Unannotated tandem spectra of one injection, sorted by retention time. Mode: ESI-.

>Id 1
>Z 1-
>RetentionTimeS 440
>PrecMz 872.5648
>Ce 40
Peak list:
72.9039, 82
90.9531, 80
112.9850, 87
214.9461, 127
214.9706, 1000
260.2559, 80
300.9734, 164
335.1140, 83
542.0386, 85
714.8834, 90

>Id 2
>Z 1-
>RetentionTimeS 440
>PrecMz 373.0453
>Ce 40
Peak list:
74.9903, 289
91.0208, 929
146.9601, 498
174.9555, 841
208.9786, 142
216.7843, 346
216.8112, 374
225.0097, 179
266.9901, 178
292.9859, 138
304.9134, 703
312.9947, 220
325.1342, 152
327.1489, 1000
332.9990, 168
352.9947, 289
357.0145, 735
358.9983, 181

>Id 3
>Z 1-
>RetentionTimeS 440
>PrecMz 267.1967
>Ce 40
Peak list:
98.9558, 170
116.9955, 76
130.9929, 43
140.9959, 66
178.9946, 186
206.9901, 135
216.9920, 170
218.9890, 54
226.9960, 173
247.0034, 146
254.9193, 41
267.1966, 1000

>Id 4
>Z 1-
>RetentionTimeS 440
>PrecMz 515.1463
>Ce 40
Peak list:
112.9843, 80
118.9664, 37
146.9602, 418
174.9320, 23
174.9553, 1000
242.9433, 463
243.1961, 53
300.9910, 25
310.9309, 161
311.1892, 42

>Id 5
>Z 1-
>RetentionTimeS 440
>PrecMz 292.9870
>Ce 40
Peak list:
79.9562, 936
89.0232, 918
96.9589, 886
157.0106, 537
197.1207, 211
216.2075, 273
216.2475, 188
216.9908, 134
225.1858, 1000
243.1383, 123
244.9860, 170
245.1555, 326
252.9923, 258
265.1820, 176
272.9988, 171
275.2040, 135
277.1459, 208
292.9897, 485

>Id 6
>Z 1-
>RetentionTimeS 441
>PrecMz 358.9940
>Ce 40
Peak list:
112.9854, 528
151.1573, 212
154.9961, 269
202.9944, 203
213.7589, 1000
222.9624, 248
250.9946, 261
268.9502, 197
273.1875, 387
290.9910, 517
291.1650, 366
291.2014, 799
298.9987, 247
300.9935, 870
313.1816, 304
318.9868, 886
338.9954, 733
342.9668, 373

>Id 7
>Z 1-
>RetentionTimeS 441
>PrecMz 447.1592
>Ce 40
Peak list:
112.9843, 76
118.9651, 44
146.9602, 435
152.9951, 38
174.9306, 27
174.9553, 1000
225.0080, 43
242.9434, 462
243.1961, 80
300.9885, 47
310.9309, 68
311.1846, 77

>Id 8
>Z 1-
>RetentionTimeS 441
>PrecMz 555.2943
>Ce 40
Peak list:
95.0137, 258
95.0234, 282
200.0907, 321
300.9754, 643
301.0097, 491
416.2469, 309
487.3106, 747
555.3010, 1000

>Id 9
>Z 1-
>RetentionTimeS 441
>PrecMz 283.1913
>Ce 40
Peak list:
59.0132, 519
93.9211, 207
138.1186, 170
159.0059, 228
166.9930, 317
172.2119, 157
194.9884, 249
214.9958, 457
215.1681, 677
216.9893, 894
221.1920, 1000
223.0027, 347
235.0013, 213
242.9880, 370
243.0111, 293
254.9886, 299
262.9986, 608
265.1844, 482

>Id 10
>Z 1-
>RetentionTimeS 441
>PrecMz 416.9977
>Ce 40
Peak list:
74.0301, 136
81.0535, 155
102.9563, 205
240.9905, 194
290.9877, 321
300.9799, 601
313.9548, 193
336.9932, 185
356.9892, 288
376.9894, 285
396.9998, 579
416.9992, 1000

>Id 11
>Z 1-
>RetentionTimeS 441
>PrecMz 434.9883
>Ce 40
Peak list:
97.1269, 345
188.9150, 318
197.9282, 350
214.2353, 295
215.1254, 290
232.1402, 322
301.0055, 393
326.9904, 435
328.9868, 401
366.2747, 382
367.3260, 580
374.9962, 394
394.9901, 523
414.9951, 1000

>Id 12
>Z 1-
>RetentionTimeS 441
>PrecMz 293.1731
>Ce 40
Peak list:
79.9562, 87
89.0232, 108
96.9590, 106
157.0108, 68
197.1547, 12
216.9892, 12
221.1544, 16
225.1855, 136
243.1380, 23
244.9840, 16
245.1512, 60
252.9906, 28
265.1784, 35
272.9964, 30
275.1272, 16
275.1618, 12
277.1423, 28
293.1749, 1000

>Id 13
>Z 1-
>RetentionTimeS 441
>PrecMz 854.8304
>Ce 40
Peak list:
64.9483, 52
207.0762, 61
214.1700, 1000
215.8656, 58
300.9869, 271
397.7059, 61

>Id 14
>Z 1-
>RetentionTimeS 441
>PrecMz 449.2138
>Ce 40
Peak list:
78.9587, 509
112.9849, 313
146.9620, 362
152.9954, 1000
174.9566, 302
176.9632, 201
214.1247, 296
214.1653, 902
214.2012, 227
214.2383, 174
223.0974, 218
300.9776, 218
313.2420, 329
348.9964, 195
381.2350, 470
390.6594, 156
408.9980, 330
428.9989, 251

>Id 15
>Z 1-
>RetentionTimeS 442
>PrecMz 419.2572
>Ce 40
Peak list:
96.9923, 51
152.9967, 234
283.1542, 128
283.2642, 1000
290.9873, 68
300.9881, 385
311.7342, 65
319.0034, 64
338.9926, 72
358.9990, 80
378.9912, 192
399.0035, 204
419.2555, 289

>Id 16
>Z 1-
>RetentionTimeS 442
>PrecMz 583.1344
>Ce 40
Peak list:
112.9844, 72
118.9658, 23
146.9603, 405
174.9554, 1000
242.9435, 445
243.1992, 21
300.9735, 30
301.0127, 29
310.9313, 273
311.1878, 38
378.9180, 88

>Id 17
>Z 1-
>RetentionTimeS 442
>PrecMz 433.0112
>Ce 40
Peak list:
152.9967, 156
166.9825, 108
214.0190, 1000
214.0454, 529
251.2174, 112
284.9792, 295
300.9642, 177
301.0019, 366
315.1609, 182
347.2585, 655
353.0033, 146
365.2687, 496
369.2478, 192
372.9979, 127
387.2516, 700
392.9949, 106
412.9961, 190
433.0110, 602

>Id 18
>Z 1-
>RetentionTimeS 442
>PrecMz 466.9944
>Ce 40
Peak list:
75.8803, 68
96.9599, 212
97.0220, 72
162.0945, 74
214.9205, 1000
259.2367, 72
262.9956, 103
300.9873, 242
308.2324, 74
330.9855, 91
340.9863, 95
398.9734, 105
406.9922, 141
426.9959, 126
447.0049, 155

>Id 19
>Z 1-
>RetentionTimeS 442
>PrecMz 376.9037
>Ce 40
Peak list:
96.9597, 88
104.9528, 666
110.9756, 187
112.9857, 136
213.9904, 1000
214.0165, 261
240.9336, 241
240.9905, 90
268.9874, 93
290.9897, 133
301.0067, 267
308.9979, 91
309.1737, 127
309.2100, 124
316.9929, 124
331.1952, 87
336.9955, 145
356.9852, 198

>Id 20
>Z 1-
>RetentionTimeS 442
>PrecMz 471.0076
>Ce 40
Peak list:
109.0651, 176
112.9854, 211
151.0767, 170
213.9485, 339
213.9897, 1000
214.0262, 318
238.1063, 179
300.9743, 176
301.0290, 153
451.0107, 147
471.0027, 714

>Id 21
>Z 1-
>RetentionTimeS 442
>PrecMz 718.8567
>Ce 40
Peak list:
127.9990, 70
214.1914, 1000
300.9762, 202
301.0173, 119

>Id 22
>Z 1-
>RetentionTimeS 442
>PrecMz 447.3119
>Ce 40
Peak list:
112.9847, 74
118.9655, 40
146.9603, 469
152.9967, 26
174.9303, 30
174.9554, 1000
214.7654, 35
225.0065, 40
242.9435, 433
243.1968, 79
300.9883, 33
310.9308, 71
311.1856, 65
429.3000, 37
447.3114, 97

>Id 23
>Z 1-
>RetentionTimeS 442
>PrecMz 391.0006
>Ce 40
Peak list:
88.0999, 138
95.8538, 137
254.9900, 383
300.9810, 420
302.9906, 297
304.9868, 226
330.9856, 172
334.7425, 162
350.9877, 271
370.9894, 324
376.7550, 144
390.9965, 1000

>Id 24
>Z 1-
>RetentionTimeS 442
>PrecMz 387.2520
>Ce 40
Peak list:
102.0556, 238
112.9847, 585
114.9901, 259
123.0451, 274
179.1080, 100
215.1158, 735
215.1412, 174
250.9660, 95
263.0160, 89
268.2345, 80
300.9869, 276
315.1575, 484
326.9897, 159
347.0002, 187
351.7507, 78
366.9978, 235
369.2459, 110
387.2523, 1000

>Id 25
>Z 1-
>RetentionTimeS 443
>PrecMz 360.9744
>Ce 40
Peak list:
89.0233, 718
112.9859, 134
157.0110, 989
213.0596, 91
221.1564, 113
228.8589, 112
252.9915, 188
272.9973, 103
280.9865, 136
293.1757, 1000
293.2120, 152
300.9967, 495
321.0002, 266
340.9933, 324

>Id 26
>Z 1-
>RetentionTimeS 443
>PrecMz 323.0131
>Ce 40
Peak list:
96.9598, 185
103.9455, 180
106.0035, 207
154.9927, 272
166.9938, 191
178.9945, 207
186.9410, 207
216.8106, 618
216.8372, 1000
216.9921, 396
255.2012, 347
262.9950, 273
282.9796, 286
283.0061, 203
300.9964, 483
302.9938, 724
305.2143, 326

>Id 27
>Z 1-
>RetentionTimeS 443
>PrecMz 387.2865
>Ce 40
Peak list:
84.0035, 109
102.0559, 388
112.9847, 1000
113.9884, 108
114.9820, 138
114.9901, 491
123.0452, 311
179.1074, 142
180.9747, 145
223.0029, 162
243.0064, 157
250.9670, 144
300.9794, 177
315.1585, 694
326.9899, 130
346.9970, 233
366.9894, 365
369.2462, 249

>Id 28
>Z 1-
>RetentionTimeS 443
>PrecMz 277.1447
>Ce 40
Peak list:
121.0297, 182
127.1129, 257
134.0376, 385
178.9928, 100
188.9982, 94
192.9903, 349
205.1591, 539
209.0056, 136
215.2719, 647
216.9920, 174
228.9916, 310
232.9519, 119
233.1578, 311
249.0572, 97
256.9871, 477
277.1477, 1000

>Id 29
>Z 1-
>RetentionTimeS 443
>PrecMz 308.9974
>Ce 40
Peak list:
96.9590, 301
104.9527, 1000
110.9755, 202
112.9854, 143
171.1036, 118
172.9404, 102
174.9569, 107
185.1192, 92
224.9982, 93
240.9347, 142
240.9914, 194
241.1814, 347
242.9883, 133
268.9880, 168
288.9954, 177
291.1975, 235
300.9865, 296
308.9974, 406

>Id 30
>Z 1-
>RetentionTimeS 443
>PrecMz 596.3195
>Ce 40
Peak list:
53.9486, 99
55.0057, 98
78.9584, 103
97.9267, 117
150.1777, 129
159.1782, 113
293.2152, 310
300.9963, 1000

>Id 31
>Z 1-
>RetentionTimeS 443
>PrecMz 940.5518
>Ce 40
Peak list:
68.0516, 126
215.1616, 394
215.1879, 1000
233.7641, 127
301.0026, 374
459.1922, 122
523.9033, 127
539.3403, 121
648.7394, 130
707.9743, 125
903.6700, 146

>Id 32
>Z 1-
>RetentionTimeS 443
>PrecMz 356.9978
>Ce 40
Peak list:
58.9227, 233
112.0288, 236
112.9851, 517
122.0367, 263
174.9568, 549
215.1458, 753
215.1861, 1000
240.9902, 489
266.9889, 473
268.9865, 327
276.9919, 355
288.9395, 290
288.9924, 386
290.9888, 497
296.9996, 346
300.9891, 484
316.9898, 737
336.9973, 477

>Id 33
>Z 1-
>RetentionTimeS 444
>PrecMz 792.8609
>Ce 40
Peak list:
300.9963, 1000
317.7701, 138
363.1213, 140
531.7736, 156
612.8666, 138
710.6975, 280

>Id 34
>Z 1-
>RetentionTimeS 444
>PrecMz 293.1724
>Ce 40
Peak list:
79.9569, 342
88.8661, 95
89.0232, 976
92.9950, 123
96.9589, 1000
112.9854, 109
157.0111, 668
204.9907, 80
209.1560, 198
221.1568, 182
225.1850, 469
242.9914, 84
245.1545, 218
252.9930, 280
265.1821, 173
273.0002, 331
275.2054, 240
277.1455, 93

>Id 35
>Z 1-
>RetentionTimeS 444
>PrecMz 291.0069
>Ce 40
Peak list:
86.9856, 193
112.9846, 579
119.0863, 126
121.1025, 112
154.9738, 164
166.9929, 118
174.9567, 180
187.0011, 245
202.9943, 269
204.9918, 233
214.1635, 1000
214.1897, 352
222.9619, 155
230.9878, 137
247.1734, 201
250.9977, 255
271.0048, 147
273.1860, 486

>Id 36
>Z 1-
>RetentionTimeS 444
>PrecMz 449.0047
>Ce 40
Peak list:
78.9582, 394
96.0314, 177
146.9617, 224
152.9953, 1000
174.9566, 456
176.9596, 234
244.9516, 243
300.9724, 854
301.0159, 536
403.9236, 191
408.9920, 302
428.9963, 335
430.3083, 318
449.0012, 790

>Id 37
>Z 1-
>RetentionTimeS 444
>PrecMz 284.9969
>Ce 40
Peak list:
59.0130, 99
63.9081, 90
78.9585, 376
120.9607, 438
148.9568, 1000
178.9932, 171
205.2169, 96
216.9458, 239
216.9890, 444
244.9873, 362
264.9940, 504
267.1992, 156
268.9456, 107
285.0007, 571

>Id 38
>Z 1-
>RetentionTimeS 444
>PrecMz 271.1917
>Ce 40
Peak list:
53.8986, 38
70.9119, 37
202.9933, 92
204.9912, 115
209.1902, 382
223.0014, 64
230.9878, 60
250.9966, 138
253.1803, 400
271.1952, 1000

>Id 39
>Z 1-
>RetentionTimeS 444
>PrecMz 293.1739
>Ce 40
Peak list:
79.9570, 237
89.0234, 814
96.9591, 1000
157.0114, 626
178.9942, 121
209.1546, 472
215.7906, 844
221.1567, 169
225.1889, 334
244.9865, 110
245.1557, 145
252.9927, 291
264.9919, 103
265.1832, 90
272.9987, 262
275.2018, 450
276.7118, 83
277.1436, 92

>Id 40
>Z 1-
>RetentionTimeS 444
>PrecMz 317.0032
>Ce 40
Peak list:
112.9845, 1000
180.9724, 119
213.8204, 31
248.9609, 31

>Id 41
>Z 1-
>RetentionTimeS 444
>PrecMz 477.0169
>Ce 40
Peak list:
78.9584, 495
300.9888, 1000
332.3897, 377
436.9867, 483
457.0010, 458

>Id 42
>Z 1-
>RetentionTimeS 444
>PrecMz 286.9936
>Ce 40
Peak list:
60.0790, 111
116.9960, 259
140.9968, 174
154.9944, 170
155.1446, 349
178.9942, 183
190.9901, 163
216.9910, 296
218.9860, 556
222.0981, 133
226.9956, 383
238.9937, 142
241.2225, 127
247.0029, 474
266.9906, 1000
286.9968, 789

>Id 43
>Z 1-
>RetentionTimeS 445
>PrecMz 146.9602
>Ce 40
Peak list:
59.0954, 267
62.5262, 339
62.5295, 643
87.2134, 229
105.0155, 275
118.9663, 1000

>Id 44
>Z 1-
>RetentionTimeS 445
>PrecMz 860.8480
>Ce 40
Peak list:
214.2207, 72
214.2425, 1000
290.9088, 57
300.9747, 206
352.7588, 70
368.7639, 70
381.2564, 60
443.1289, 70
581.1505, 81
600.5100, 70

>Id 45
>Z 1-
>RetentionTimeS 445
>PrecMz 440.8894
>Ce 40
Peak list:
118.9667, 73
135.8870, 81
137.1326, 75
146.9604, 605
174.9555, 939
216.1575, 728
300.9845, 195
304.9137, 1000
327.1527, 90
398.1160, 74
400.9933, 112

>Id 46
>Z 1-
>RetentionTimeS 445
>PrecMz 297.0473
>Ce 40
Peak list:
71.0624, 90
92.9277, 259
102.9566, 121
116.9857, 101
132.9818, 296
149.0092, 470
160.0089, 91
160.9780, 439
190.9939, 127
228.9676, 193
228.9920, 329
248.9988, 244
256.9879, 524
264.9600, 95
264.9894, 231
276.9946, 402
281.2520, 168
297.0484, 1000

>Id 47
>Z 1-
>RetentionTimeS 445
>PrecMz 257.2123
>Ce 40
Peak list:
92.9949, 35
102.9996, 25
140.9964, 60
142.1492, 24
152.9966, 32
188.9981, 37
190.9948, 42
209.0043, 35
216.9890, 126
217.0136, 84
217.0616, 38
228.9918, 39
236.9994, 59
257.2121, 1000

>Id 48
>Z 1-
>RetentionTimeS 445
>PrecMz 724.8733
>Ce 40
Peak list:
55.9924, 98
72.8800, 78
82.9947, 92
112.9857, 96
159.0293, 91
215.8208, 1000
255.0944, 93
300.9792, 216
487.9290, 91
529.0622, 90

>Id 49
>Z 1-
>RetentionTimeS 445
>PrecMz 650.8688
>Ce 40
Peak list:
89.9802, 166
166.8597, 175
174.9570, 370
215.9920, 1000
216.0191, 743
276.1787, 166
300.9722, 238
301.0066, 367

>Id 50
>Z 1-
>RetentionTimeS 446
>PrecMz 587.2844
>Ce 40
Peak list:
78.9578, 242
110.9757, 170
112.9856, 130
150.9542, 59
152.9948, 368
178.9640, 97
241.0156, 151
271.2282, 442
300.9672, 149
301.0097, 231
314.9392, 108
546.9951, 56
587.2829, 1000

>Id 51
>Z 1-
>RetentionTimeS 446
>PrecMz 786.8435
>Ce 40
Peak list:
57.0780, 74
151.1326, 85
214.8645, 1000
301.0069, 162
430.4847, 77
482.0443, 72
514.7172, 79

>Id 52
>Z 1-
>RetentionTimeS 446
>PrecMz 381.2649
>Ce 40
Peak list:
135.1176, 55
146.9616, 134
171.1037, 63
174.9573, 133
176.9617, 146
199.1333, 316
201.1138, 69
214.9093, 611
223.0952, 64
295.1940, 139
295.2300, 101
300.9966, 202
313.2385, 545
320.9995, 65
335.2246, 174
340.9931, 196
361.0045, 101
381.2688, 1000

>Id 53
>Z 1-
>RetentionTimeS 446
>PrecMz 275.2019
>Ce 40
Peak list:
56.9353, 263
92.9953, 384
178.9946, 459
206.9003, 1000
206.9897, 561
211.0027, 408
214.9950, 680
226.9948, 642
234.9827, 404
254.9892, 988

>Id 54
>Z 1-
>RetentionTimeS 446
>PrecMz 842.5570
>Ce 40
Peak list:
68.0803, 80
100.0075, 97
215.9664, 1000
227.0239, 94
238.1187, 90
300.9981, 275

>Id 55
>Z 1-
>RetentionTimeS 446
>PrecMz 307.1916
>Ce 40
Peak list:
102.9557, 1000
112.9844, 103
170.9456, 55
215.9319, 23
215.9682, 51
216.9909, 24
226.9947, 26
238.9347, 27
247.0024, 22
259.0033, 26
266.9913, 76
286.9957, 31
307.1909, 145

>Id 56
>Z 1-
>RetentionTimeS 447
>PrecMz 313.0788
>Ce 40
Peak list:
74.9901, 209
91.0209, 1000
93.0008, 97
127.1130, 68
146.9609, 132
171.1035, 122
174.9570, 128
176.9610, 129
183.1401, 62
201.1129, 287
216.9915, 89
252.9911, 133
264.9912, 115
273.0004, 123
274.1886, 60
293.0050, 81
295.2274, 365
300.9756, 81

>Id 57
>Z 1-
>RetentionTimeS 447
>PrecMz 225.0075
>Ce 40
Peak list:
59.0127, 29
74.9901, 61
88.0708, 27
89.0232, 287
92.9952, 34
110.9751, 41
150.9898, 31
156.9913, 30
157.0116, 132
164.9960, 44
176.9978, 55
179.0566, 52
184.9864, 38
204.9896, 311
208.9759, 768
225.0068, 1000

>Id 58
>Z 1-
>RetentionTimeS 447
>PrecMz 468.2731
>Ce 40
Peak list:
78.9585, 172
124.1230, 77
168.9906, 104
173.1887, 77
196.0386, 94
218.9901, 242
222.8639, 74
230.7494, 78
268.9869, 170
271.2275, 1000
301.0022, 570
468.2738, 637

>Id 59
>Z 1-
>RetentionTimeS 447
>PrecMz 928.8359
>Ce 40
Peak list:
72.9897, 160
300.9868, 1000
367.1895, 180
710.6376, 360

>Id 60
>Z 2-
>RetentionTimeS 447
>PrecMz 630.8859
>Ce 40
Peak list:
94.5342, 66
180.0043, 74
191.4236, 82
214.1866, 87
214.2109, 1000
251.9989, 70
291.1588, 110
300.9916, 326
656.9362, 73
778.1366, 88
815.9509, 86

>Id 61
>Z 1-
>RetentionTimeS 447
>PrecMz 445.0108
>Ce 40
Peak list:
104.9528, 1000
110.9757, 289
112.9856, 328
228.1076, 171
240.9343, 554
293.1700, 160
299.0623, 168
300.9987, 612
308.9185, 268
309.2137, 178
332.8191, 177
336.9984, 155
357.9706, 199
364.9968, 166
381.4553, 185
404.9937, 209
424.9919, 171

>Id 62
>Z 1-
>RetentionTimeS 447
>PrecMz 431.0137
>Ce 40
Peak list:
51.0264, 81
105.0984, 96
114.9884, 224
119.0690, 86
130.9830, 225
152.9963, 102
158.9778, 814
215.9733, 1000
226.9665, 484
269.9762, 99
282.9992, 141
295.2303, 160
301.0013, 198
350.9880, 204
370.9919, 182
390.9880, 182
411.0010, 134

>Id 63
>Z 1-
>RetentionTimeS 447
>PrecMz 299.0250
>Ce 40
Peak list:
79.9564, 87
150.9896, 218
190.9944, 126
204.1929, 77
208.9790, 106
216.1008, 269
216.1313, 73
218.9894, 136
230.9888, 104
238.9965, 232
247.8239, 78
253.2213, 95
259.0005, 130
266.9650, 143
278.9910, 494
282.9946, 483
299.0277, 1000

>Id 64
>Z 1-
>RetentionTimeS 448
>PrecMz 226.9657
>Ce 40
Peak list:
70.9981, 43
86.9926, 117
92.9950, 34
102.9876, 147
114.9874, 174
130.9826, 801
140.9959, 55
142.9930, 88
158.9778, 1000
162.9998, 84
178.9918, 112
181.0719, 49
187.0007, 32
206.9864, 109
207.0084, 36
210.9744, 56
216.1857, 163
216.2110, 48

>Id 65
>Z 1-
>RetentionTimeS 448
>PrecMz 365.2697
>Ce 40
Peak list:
61.9269, 56
132.9809, 160
160.9628, 59
160.9773, 238
213.9773, 147
214.0020, 970
228.9660, 153
266.9888, 103
276.9916, 90
278.9879, 161
297.0526, 65
300.9828, 284
324.9923, 118
344.9799, 117
347.2589, 1000
361.4216, 78
365.2696, 631

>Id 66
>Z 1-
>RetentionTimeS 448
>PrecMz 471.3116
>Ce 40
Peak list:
109.0659, 265
123.0819, 156
168.9899, 104
213.7725, 177
257.9541, 91
300.9786, 378
320.1130, 87
450.9903, 119
471.3123, 1000

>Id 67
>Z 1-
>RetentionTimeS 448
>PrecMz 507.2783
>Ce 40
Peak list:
96.9590, 484
138.9292, 74
146.9616, 114
166.9259, 91
215.7491, 531
215.7753, 198
284.9783, 180
300.9808, 125
426.3118, 80
426.9962, 88
467.0125, 93
487.0095, 103
507.2790, 1000

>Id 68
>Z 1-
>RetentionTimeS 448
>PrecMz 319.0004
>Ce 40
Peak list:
112.9846, 1000
114.9886, 630
116.1570, 75
116.9950, 120
182.9778, 130
194.9901, 117
202.9940, 79
216.1068, 351
216.1333, 380
232.9847, 142
238.9944, 102
250.9958, 133
251.1345, 156
278.9605, 95
278.9889, 250
290.9884, 119
298.9981, 281
300.9974, 228

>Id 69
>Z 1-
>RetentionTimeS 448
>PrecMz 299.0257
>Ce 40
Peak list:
79.9565, 99
94.9243, 148
150.9897, 278
190.9933, 178
202.9942, 92
206.8499, 82
210.9322, 96
216.0964, 264
216.1429, 128
218.9892, 153
228.9935, 97
232.9856, 100
238.9960, 215
253.2203, 91
259.0019, 170
278.9904, 410
282.9943, 806
299.0275, 1000

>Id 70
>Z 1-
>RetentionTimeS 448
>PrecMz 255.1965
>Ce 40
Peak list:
57.0813, 29
78.9582, 73
90.8975, 29
92.9951, 70
142.9948, 46
166.9942, 68
170.9891, 59
186.9399, 109
194.9886, 84
214.9921, 159
220.8302, 72
220.8549, 72
235.0019, 115
255.1999, 1000

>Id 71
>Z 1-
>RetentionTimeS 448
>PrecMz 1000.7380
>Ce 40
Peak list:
78.9582, 129
217.1959, 566
279.2326, 1000
301.0077, 136
1000.7407, 665

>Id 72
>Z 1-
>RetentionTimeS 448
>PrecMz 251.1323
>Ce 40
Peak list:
85.0890, 29
96.9589, 688
112.9845, 300
114.9888, 309
116.9952, 66
182.9465, 39
182.9890, 68
183.0086, 33
190.9937, 69
202.9940, 76
210.9826, 66
211.0018, 84
229.2473, 31
230.9877, 61
231.0097, 79
251.1321, 1000

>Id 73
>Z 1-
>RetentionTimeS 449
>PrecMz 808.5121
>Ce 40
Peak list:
59.9627, 218
69.0726, 229
88.8695, 255
115.9179, 291
225.7580, 299
263.7634, 299
300.9189, 428
300.9886, 1000
520.1122, 270

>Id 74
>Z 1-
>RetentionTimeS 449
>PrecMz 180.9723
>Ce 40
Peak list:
59.0127, 20
71.0128, 28
89.0233, 29
101.0234, 36
112.9845, 1000

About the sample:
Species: Triticum aestivum
MS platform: Thermo Q Exactive HF-X Orbitrap
Study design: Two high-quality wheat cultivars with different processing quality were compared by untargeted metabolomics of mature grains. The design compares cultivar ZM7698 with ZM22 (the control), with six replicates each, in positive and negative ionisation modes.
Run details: extract: 80% methanol; material: grain; strain: Zhengmai 7698; method: negative polarity, C18; sample source: wheat grains
Dataset: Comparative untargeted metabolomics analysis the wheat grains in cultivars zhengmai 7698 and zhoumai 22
